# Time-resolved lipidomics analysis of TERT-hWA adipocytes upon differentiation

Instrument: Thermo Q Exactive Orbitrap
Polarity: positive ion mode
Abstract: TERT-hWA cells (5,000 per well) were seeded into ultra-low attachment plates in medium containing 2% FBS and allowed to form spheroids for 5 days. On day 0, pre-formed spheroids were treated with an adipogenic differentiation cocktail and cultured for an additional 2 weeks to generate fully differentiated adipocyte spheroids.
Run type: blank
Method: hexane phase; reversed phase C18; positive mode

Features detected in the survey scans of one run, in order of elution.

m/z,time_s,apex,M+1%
560.4234,775,6.1e4,-
408.9179,775,5.9e4,-
514.8763,775,5.8e4,-
366.2637,775,5.8e4,-
332.9158,775,5.4e4,-
434.7808,775,5.2e4,-
456.2304,775,4.6e4,-
290.1963,775,4.3e4,-
576.4874,777,1.6e5,-
479.4090,777,1.0e5,-
618.5445,777,8.3e4,-
470.8126,777,6.7e4,-
631.8099,777,5.6e4,-
432.2812,777,5.3e4,-
288.1807,777,4.7e4,-
316.2120,777,4.5e4,-
280.1755,777,4.0e4,-
317.3052,777,3.6e4,-
786.2526,780,1.1e5,-
943.7357,780,1.0e5,79
787.2548,780,9.6e4,-
1099.9021,780,8.7e4,76
261.1311,780,6.2e4,-
462.1470,780,5.6e4,-
422.2903,780,5.4e4,-
448.3507,780,5.2e4,-
429.8439,780,4.6e4,-
436.8578,780,4.4e4,-
304.3001,783,4.5e4,-
371.8849,783,4.0e4,-
455.3140,786,5.5e4,-
346.0097,786,5.0e4,-
313.2354,786,4.5e4,-
600.4680,788,1.5e5,30
615.4372,788,8.0e4,-
337.2347,788,3.3e4,-
717.4508,791,1.6e5,49
414.1835,791,1.2e5,-
739.4342,791,9.4e4,-
755.4081,791,6.8e4,-
283.1751,791,3.9e4,-
886.7700,791,3.6e4,-
303.2895,791,3.3e4,-
738.5467,794,1.3e5,-
743.5017,794,1.2e5,-
766.5791,794,1.1e5,-
276.2172,794,3.3e4,-
638.5721,796,1.5e5,45
767.6192,796,4.8e4,-
272.2223,796,4.4e4,-
575.4913,796,3.7e4,-
652.6723,799,1.8e5,47
638.6569,799,1.6e5,49
596.6093,799,1.5e5,-
624.6415,799,1.1e5,-
258.1703,799,4.3e4,-
612.5571,805,1.6e5,48
818.1895,805,1.4e5,79
633.4860,805,6.5e4,-
319.2845,805,3.4e4,-
431.2381,805,3.4e4,-
783.5334,807,4.7e4,-
591.5546,807,4.5e4,-
421.8889,807,3.7e4,-
257.0997,807,3.5e4,-
280.1757,807,3.0e4,-
583.4496,810,1.1e5,-
376.0603,810,6.6e4,-
312.2528,810,4.2e4,-
265.1420,810,3.6e4,-
283.1901,810,3.3e4,-
502.5199,813,4.0e4,-
701.5123,815,1.4e5,-
316.2121,815,4.0e4,-
283.1755,815,3.4e4,-
468.8906,815,3.4e4,-
726.2870,818,1.3e5,60
258.2068,818,3.4e4,-
290.1963,818,3.3e4,-
300.2536,818,3.2e4,-
337.2349,821,3.7e4,-
541.4512,821,3.0e4,-
400.2335,823,3.8e4,-
391.1076,826,4.4e4,-
328.3212,826,4.0e4,-
278.2692,826,3.2e4,-
708.6143,829,1.1e5,-
286.2743,829,3.8e4,-
482.2881,829,3.2e4,-
813.6009,831,7.4e4,-
507.8600,831,4.1e4,-
294.1918,831,3.3e4,-
385.1541,831,3.1e4,-
538.3814,834,1.6e5,-
539.3860,834,1.1e5,-
766.6566,834,9.1e4,48
804.5933,834,8.6e4,-
771.6119,834,7.6e4,58
285.2426,834,4.1e4,-
267.1206,834,4.0e4,-
